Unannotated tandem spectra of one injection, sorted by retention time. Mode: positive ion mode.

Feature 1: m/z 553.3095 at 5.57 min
strong (>30%): 307.0936 363.1599 419.2252
medium (5-30%): 251.0252 308.0951 364.1621 420.2297
weak (<5%): 79.9739 104.9475 228.9593 252.0256 304.9546 365.1639 381.1714 441.1322 475.2910 476.2962 497.2748

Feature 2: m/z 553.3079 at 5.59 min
strong (>30%): 307.0931 363.1601 419.2254
medium (5-30%): 228.9595 251.0261 308.0941 364.1659 420.2281 475.2946
weak (<5%): 78.9687 104.9469 186.9627 252.0306 304.9581 365.1641 476.2895 497.2737 551.6271

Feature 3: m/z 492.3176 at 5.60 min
strong (>30%): 251.0259 307.0931 363.1599
medium (5-30%): 104.9460 128.9128 186.9666 308.0998 364.1635 419.2296 420.2296 441.2133 475.2944
weak (<5%): 252.0241 369.1598 385.1492

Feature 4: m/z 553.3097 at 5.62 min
strong (>30%): 307.0929 363.1609
medium (5-30%): 128.9120 222.9423 228.9548 251.0239 304.9505 308.0980 364.1617 419.2269 420.2304 475.2893
weak (<5%): 186.9619 211.9125 305.9583 550.6251

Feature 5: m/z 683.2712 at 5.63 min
strong (>30%): 519.2574 520.2600
medium (5-30%): 128.9122 188.9370 228.9589 244.9328 521.2731
weak (<5%): 176.0339 186.9643 251.0987 352.9601 497.2907 683.2679

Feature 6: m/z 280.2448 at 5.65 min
strong (>30%): 95.0359 98.9280 105.0240 109.0556 110.0607 121.0601 151.0770 203.0599 278.1722

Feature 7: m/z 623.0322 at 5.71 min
strong (>30%): 477.9834 540.0032 558.0156 623.0319
medium (5-30%): 228.9580 289.9228 291.9185 331.9386 349.9489 351.9501 393.9605 413.9678 415.9629 455.9805 457.9772 475.9888 478.9813 541.0010

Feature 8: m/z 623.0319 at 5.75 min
strong (>30%): 540.0034 558.0165 623.0317
medium (5-30%): 228.9607 289.9257 331.9373 351.9453 393.9618 413.9667 415.9597 455.9788 457.9762 475.9875 477.9836 541.0054
weak (<5%): 349.9535 478.9872 559.0131

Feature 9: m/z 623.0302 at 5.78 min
strong (>30%): 540.0028 558.0148 623.0328
medium (5-30%): 228.9596 289.9236 331.9385 351.9458 393.9615 413.9681 415.9664 455.9803 475.9865 477.9857 541.0066
weak (<5%): 329.9445 433.9738 478.9768 602.0168

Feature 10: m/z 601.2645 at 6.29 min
strong (>30%): 519.2568
medium (5-30%): 184.8592 228.9583 266.8713 520.2593
weak (<5%): 186.8615 186.9643 226.8525

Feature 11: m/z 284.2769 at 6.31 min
strong (>30%): 284.2751
medium (5-30%): 69.0132 88.0264 97.0559 121.0593 130.0833 282.2614
weak (<5%): 109.0565 111.0353 116.0631 153.0928

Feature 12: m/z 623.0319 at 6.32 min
strong (>30%): 540.0031 623.0328
medium (5-30%): 184.8575 331.9415 351.9493 353.9430 393.9581 413.9680 415.9643 455.9809 475.9854 477.9828 541.0074 558.0132
weak (<5%): 228.9598 457.9788

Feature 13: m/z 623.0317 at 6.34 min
strong (>30%): 540.0043 623.0338
medium (5-30%): 184.8586 331.9411 351.9454 393.9601 413.9672 415.9650 455.9815 475.9865 477.9833 541.0098 558.0172
weak (<5%): 125.9511 248.9571 269.9807 353.9441 559.0201

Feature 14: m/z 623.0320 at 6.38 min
strong (>30%): 477.9846 540.0017 558.0152 623.0323
medium (5-30%): 184.8568 289.9269 351.9466 353.9412 393.9622 413.9659 415.9666 455.9810 457.9727 475.9906 541.0030
weak (<5%): 331.9383 559.0106

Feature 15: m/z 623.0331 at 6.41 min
strong (>30%): 477.9862 540.0016 623.0336
medium (5-30%): 184.8589 331.9386 351.9470 353.9442 393.9615 413.9702 415.9621 455.9788 475.9913 478.9837 541.0091 558.0176
weak (<5%): 162.8733 228.9582 292.9039

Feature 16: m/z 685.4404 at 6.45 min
strong (>30%): 685.4376
medium (5-30%): 184.8596 346.7734 519.2584 520.2598
weak (<5%): 228.9598 266.8655 284.7977 344.7849 402.9942 446.7058 464.7118

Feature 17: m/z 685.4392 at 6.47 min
strong (>30%): 685.4393
medium (5-30%): 184.8577 284.7963 346.7731 446.7096 519.2542 520.2568
weak (<5%): 176.0337 268.9826 285.7943

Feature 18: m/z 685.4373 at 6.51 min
strong (>30%): 519.2550 685.4376
medium (5-30%): 184.8600 346.7735
weak (<5%): 186.9628 188.9395 520.2636 683.2728

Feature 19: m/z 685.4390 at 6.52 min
strong (>30%): 685.4395
medium (5-30%): 184.8587 519.2559 520.2539
weak (<5%): 104.9472 123.0038 128.9135 228.9581 244.8201 284.7924 346.7709 424.7574 446.7030 447.7053 508.6942 683.4299

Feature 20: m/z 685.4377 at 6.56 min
strong (>30%): 685.4378
medium (5-30%): 519.2539
weak (<5%): 175.0048 184.8595 197.0509 284.7986 337.0837 346.7729 446.7027 520.2593

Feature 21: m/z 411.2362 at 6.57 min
strong (>30%): 184.8593 329.2282
medium (5-30%): 80.8962 104.9472 185.8542 244.9359 330.2320 409.2155
weak (<5%): 179.0352 291.1350

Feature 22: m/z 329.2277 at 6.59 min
strong (>30%): 184.8583
medium (5-30%): 80.8968 104.9442 185.8631 186.8602 310.2888 329.2299
weak (<5%): 197.0464 327.1622

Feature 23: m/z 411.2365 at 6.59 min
strong (>30%): 184.8578 329.2293
medium (5-30%): 104.9476 177.0566 185.8570 330.2328
weak (<5%): 122.9990 186.9694

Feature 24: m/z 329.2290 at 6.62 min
strong (>30%): 184.8583
medium (5-30%): 104.9476 185.8602 186.8562 202.8742 329.2280
weak (<5%): 80.8986 128.9100

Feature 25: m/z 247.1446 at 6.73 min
strong (>30%): 124.0458 148.0505
medium (5-30%): 104.9481 107.0170 107.9228 149.0527 184.8587

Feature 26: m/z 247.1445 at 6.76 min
strong (>30%): 124.0459
medium (5-30%): 80.8976 104.9465 107.0174 125.0506 148.0511 184.8567

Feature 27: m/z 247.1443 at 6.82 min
strong (>30%): 124.0464
medium (5-30%): 80.8971 104.9464 107.0154 125.0491 148.0514 165.0769 184.8589 189.0808 206.1130

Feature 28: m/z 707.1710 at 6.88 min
strong (>30%): 707.1715
medium (5-30%): 104.9457 184.8577 284.7954 355.0592 366.8138 551.3234 607.3922 608.3884
weak (<5%): 346.7791 359.0106 360.0172 446.7056 495.2534 552.3337 607.2679 663.4627 664.4567

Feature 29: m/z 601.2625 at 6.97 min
strong (>30%): 519.2581 520.2600
medium (5-30%): 184.8565 521.2689
weak (<5%): 104.9463 175.0052 186.9643 223.0647 226.8588 266.8722 284.8004 285.8189 312.1329 319.1320 346.7692 599.4312 599.4747

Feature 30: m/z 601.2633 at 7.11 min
strong (>30%): 519.2576
medium (5-30%): 184.8600 284.7966 520.2596 521.2653
weak (<5%): 104.9449 186.8613 186.9659 221.0874 235.0704 242.8208 254.9637 266.8716 461.2732 599.4498 599.5298

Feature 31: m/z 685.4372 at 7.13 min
strong (>30%): 685.4376
medium (5-30%): 519.2562
weak (<5%): 184.8579 266.8729 346.7794 520.2614 627.5359 683.3063 683.5504

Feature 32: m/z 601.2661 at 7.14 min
strong (>30%): 519.2575 520.2606
medium (5-30%): 184.8580
weak (<5%): 104.9468 185.8597 195.0687 228.9563 266.8733 284.7954 302.8106 346.7708 348.8932 355.1679 515.4472 521.2632 598.4718 599.4585

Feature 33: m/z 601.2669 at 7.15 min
strong (>30%): 519.2589 520.2591
medium (5-30%): 184.8570
weak (<5%): 64.9202 104.9468 162.9640 175.0051 185.8576 196.9634 209.0533 226.8620 262.8505 266.8738 269.8470 269.9894 284.7977 521.2673 599.4438

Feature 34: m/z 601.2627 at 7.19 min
strong (>30%): 519.2566 520.2607
medium (5-30%): 184.8579 346.7750 521.2684
weak (<5%): 104.9464 107.9229 162.8732 186.9645 223.0753 266.8726 284.7967 286.7975 519.1680 529.4462 543.4715 599.4430 599.5309

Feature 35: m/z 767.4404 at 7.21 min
strong (>30%): 685.4382 686.4416
medium (5-30%): 102.0831 184.8587 186.9664 242.8225 346.7811 446.7036 519.2591 587.5491 687.4287
weak (<5%): 122.9992 366.8140 520.2631 586.6619 688.4300 765.5819 767.4495

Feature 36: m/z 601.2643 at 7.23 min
strong (>30%): 519.2562 520.2587
medium (5-30%): 184.8598 346.7748
weak (<5%): 104.9464 122.9931 132.9464 162.9650 186.9651 242.8253 266.8734 267.8680 284.7975 337.0885 344.7776 521.2536 599.4657 599.5137

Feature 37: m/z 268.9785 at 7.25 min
strong (>30%): 104.9475
medium (5-30%): 184.8593 185.8578 186.9676 187.9634

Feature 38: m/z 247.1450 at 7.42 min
strong (>30%): 124.0470
medium (5-30%): 80.8960 104.9500 107.0173 125.0504 148.0511 165.0782 166.9772 184.8569
weak (<5%): 83.0110

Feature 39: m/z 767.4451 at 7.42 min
strong (>30%): 685.4380 686.4425
medium (5-30%): 102.0808 519.2562 687.4458
weak (<5%): 186.9640 197.0507 266.8753 284.7933 446.7050 520.2654 588.5513 683.2736 701.4324 702.4246 726.4766 765.4281

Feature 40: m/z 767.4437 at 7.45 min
strong (>30%): 685.4363 686.4392
medium (5-30%): 184.8583 519.2560 687.4420
weak (<5%): 102.0810 104.9458 164.8891 267.1048 284.7935 294.8705 346.7644 520.2590 685.3607 688.4330 765.4116

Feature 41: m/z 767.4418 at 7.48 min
strong (>30%): 685.4390 686.4395
medium (5-30%): 184.8602 519.2574 520.2664 687.4512
weak (<5%): 102.0816 181.0555 195.1087 244.9289 251.0995 254.9594 268.9768 337.0846 346.7642 446.7089 688.4424 765.3832

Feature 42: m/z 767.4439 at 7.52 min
strong (>30%): 685.4385 686.4422
medium (5-30%): 102.0831 519.2601 687.4456
weak (<5%): 104.9462 122.9962 174.9978 181.0551 184.8579 186.9622 204.8901 477.1927 520.2626 683.2751 726.4669 763.6893 765.4195

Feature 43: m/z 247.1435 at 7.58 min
strong (>30%): 124.0457
medium (5-30%): 80.8961 83.0115 104.9455 125.0491 148.0504 166.9731 184.8593

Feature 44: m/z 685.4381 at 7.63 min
strong (>30%): 685.4377
weak (<5%): 519.2577 520.2643 647.3674

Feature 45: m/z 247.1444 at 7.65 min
strong (>30%): 124.0464
medium (5-30%): 104.9483 107.0162 148.0511 162.9628 166.9747 184.8583 185.8578 189.0853
weak (<5%): 83.0098

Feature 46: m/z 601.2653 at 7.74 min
strong (>30%): 519.2593 520.2639
medium (5-30%): 104.9487 521.2642
weak (<5%): 107.9225 175.0051 184.8590 186.9664 187.9678 209.0508 217.0565 269.9798 284.7986 337.0976 598.2894 599.4485 599.5059 599.5430

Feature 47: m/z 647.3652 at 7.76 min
strong (>30%): 647.3659
weak (<5%): 123.0007 175.0056 181.0515 184.8592 186.9634 266.8771 293.1230 329.1493 337.0947 343.1042 587.5448 588.5541 608.4250 609.4358 644.5748 645.4835 645.5497

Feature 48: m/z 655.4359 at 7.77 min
strong (>30%): 445.2660 460.2903 655.4363
medium (5-30%): 104.9479 132.9489 140.9374 179.0744 184.8583 186.9642 198.0225 228.9609 337.0890 446.2693 461.2911 519.2534 571.5065 575.4391 653.3176

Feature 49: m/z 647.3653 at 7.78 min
strong (>30%): 647.3657
medium (5-30%): 608.4210
weak (<5%): 104.9483 134.9621 184.8606 219.0780 228.9597 281.0844 337.0933 520.2640 586.5212 587.5493 588.5471 609.4271 644.5332 645.4429 645.4807 645.5356

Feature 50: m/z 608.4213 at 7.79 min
strong (>30%): 608.4194
medium (5-30%): 104.9474 175.0034 605.4365
weak (<5%): 132.9475 162.0172 184.8623 185.8582 186.9640 268.9782 271.1004 282.2584 310.2962 323.1316 329.1487 333.1218 455.1988 606.5482

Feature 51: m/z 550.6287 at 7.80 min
strong (>30%): 550.6255
medium (5-30%): 104.9469 184.8584
weak (<5%): 107.9232 123.0017 134.9628 162.0132 186.9640 203.0418 244.9320 251.1038 266.8762 267.0962 268.9804 298.3323 378.2187 379.2012 469.3054

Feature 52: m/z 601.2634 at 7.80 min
strong (>30%): 519.2569 520.2609
medium (5-30%): 184.8590 186.9666 521.2612
weak (<5%): 104.9477 107.9240 132.9472 175.0051 176.0355 235.1064 254.9608 337.0982 397.7343 521.3305 599.3853 599.4523 599.5204

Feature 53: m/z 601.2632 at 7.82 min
strong (>30%): 519.2585 520.2602
medium (5-30%): 184.8565 186.9654 599.5380
weak (<5%): 104.9454 124.0058 174.9987 176.0350 195.0722 231.0348 266.8740 284.7960 339.1494 475.3703 521.2595 599.2819 599.3718

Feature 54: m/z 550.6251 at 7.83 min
strong (>30%): 550.6274
medium (5-30%): 104.9484
weak (<5%): 107.9255 122.9981 132.9483 134.9673 184.8581 186.9654 231.0733 237.0868 279.1031 296.3087 298.3293 301.1912 421.2090 469.3068 548.3561 548.6022

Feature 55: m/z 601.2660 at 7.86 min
strong (>30%): 519.2573
medium (5-30%): 186.9656 520.2609
weak (<5%): 104.9484 107.9202 162.0151 166.9740 184.8593 197.0544 266.8672 283.0999 291.1393 309.1167 377.1876 437.1819 475.3723 521.2684 599.5334

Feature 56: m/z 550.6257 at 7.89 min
strong (>30%): 550.6265
weak (<5%): 104.9475 160.9855 184.8582 186.9676 189.9424 197.0518 235.1061 263.1384 266.8715 298.3299 299.3364 346.7770 387.0503 418.0929 491.2897 547.3209 548.6083

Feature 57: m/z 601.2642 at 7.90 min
strong (>30%): 519.2563
medium (5-30%): 186.9653 520.2579
weak (<5%): 104.9458 132.9455 176.0323 184.8574 195.0758 196.9665 255.0968 266.8726 268.9791 337.0910 423.1628 475.3664 521.2631 545.3773 599.5153

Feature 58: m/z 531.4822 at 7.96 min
strong (>30%): 531.4801
medium (5-30%): 104.9479 132.9454 184.8622 184.9583 186.9643 247.0740 268.9764 283.2389 307.1395 337.0939 449.2003 529.4102
weak (<5%): 217.0582 221.0879 302.2092 359.2021 382.1825

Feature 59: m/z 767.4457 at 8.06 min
strong (>30%): 685.4376 686.4409
medium (5-30%): 104.9471 519.2596 687.4463
weak (<5%): 102.0828 162.0195 186.9645 235.9646 251.1052 268.9841 290.0450 325.1416 345.1397 765.4136 765.5554

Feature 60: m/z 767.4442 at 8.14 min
strong (>30%): 685.4377 686.4429
medium (5-30%): 102.0831 519.2529 687.4472
weak (<5%): 162.9634 166.9713 181.0536 228.9623 266.8785 268.9807 309.1177 345.0858 520.2717 685.2702 688.4421

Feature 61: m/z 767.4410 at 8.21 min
strong (>30%): 685.4352 686.4391
medium (5-30%): 687.4440
weak (<5%): 102.0819 104.9466 174.9991 519.2551 688.4451

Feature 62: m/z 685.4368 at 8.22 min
strong (>30%): 685.4373

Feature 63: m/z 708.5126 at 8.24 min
strong (>30%): 495.2600 551.3267 552.3276 607.3907 608.3934 663.4526 664.4579
medium (5-30%): 186.9631 439.1932 496.2637 553.3248 609.3994 665.4591
weak (<5%): 175.0025 383.1299 384.1376 440.2084 497.2754

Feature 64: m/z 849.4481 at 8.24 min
strong (>30%): 685.4368 686.4414
medium (5-30%): 104.9475 186.9649 687.4410
weak (<5%): 688.4428 703.4410

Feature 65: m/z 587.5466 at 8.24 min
strong (>30%): 587.5472
medium (5-30%): 184.8598 519.2529 585.4403
weak (<5%): 104.9463 175.0018 186.9656 193.0509 253.0835 255.0942 268.9800 415.0677

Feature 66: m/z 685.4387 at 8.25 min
strong (>30%): 685.4391

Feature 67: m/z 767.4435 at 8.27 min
strong (>30%): 685.4385 686.4424
medium (5-30%): 687.4460
weak (<5%): 102.0830 104.9475 688.4457 703.4532

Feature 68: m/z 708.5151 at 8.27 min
strong (>30%): 495.2619 551.3271 552.3284 607.3905 608.3945 663.4558 664.4600
medium (5-30%): 439.1924 496.2616 553.3256 609.3995 665.4649
weak (<5%): 107.9217 186.9647 440.1973 497.2722 554.3326 610.4042

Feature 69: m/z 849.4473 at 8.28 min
strong (>30%): 685.4390 686.4429
medium (5-30%): 104.9471 687.4437
weak (<5%): 186.9655 688.4540

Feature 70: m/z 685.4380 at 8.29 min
strong (>30%): 685.4381

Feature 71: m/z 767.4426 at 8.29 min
strong (>30%): 685.4373 686.4404
medium (5-30%): 687.4464
weak (<5%): 102.0816 104.9474 688.4524 703.4490

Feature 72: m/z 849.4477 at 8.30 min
strong (>30%): 685.4374 686.4407
medium (5-30%): 687.4450
weak (<5%): 104.9471 186.9651 688.4443 703.4451

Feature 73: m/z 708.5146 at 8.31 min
strong (>30%): 495.2617 551.3246 552.3300 607.3912 608.3926 663.4550 664.4578
medium (5-30%): 439.1967 496.2631 553.3325 609.3993 665.4625
weak (<5%): 186.9665 440.2040 497.2733 519.2586 705.3704 708.5114

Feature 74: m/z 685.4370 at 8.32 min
strong (>30%): 685.4368

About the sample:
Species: Bifidobacterium longum subsp. infantis
Instrument: impact HD
Preparation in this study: Cultures in diluted BHI, anaerobic, 48 h; extracted with 50% methanol-water; UltiMate 3000 UPLC, Kinetex C18 column (50x2.1 mm, 1.7 um), Maxis Impact Q-TOF, ESI positive mode.
Treatment: chemical mixture
Time: 48 h
Strain: ATCC 15697
Medium: diluted BHI
Setting: anaerobic
Extract: 50% methanol-water
Project: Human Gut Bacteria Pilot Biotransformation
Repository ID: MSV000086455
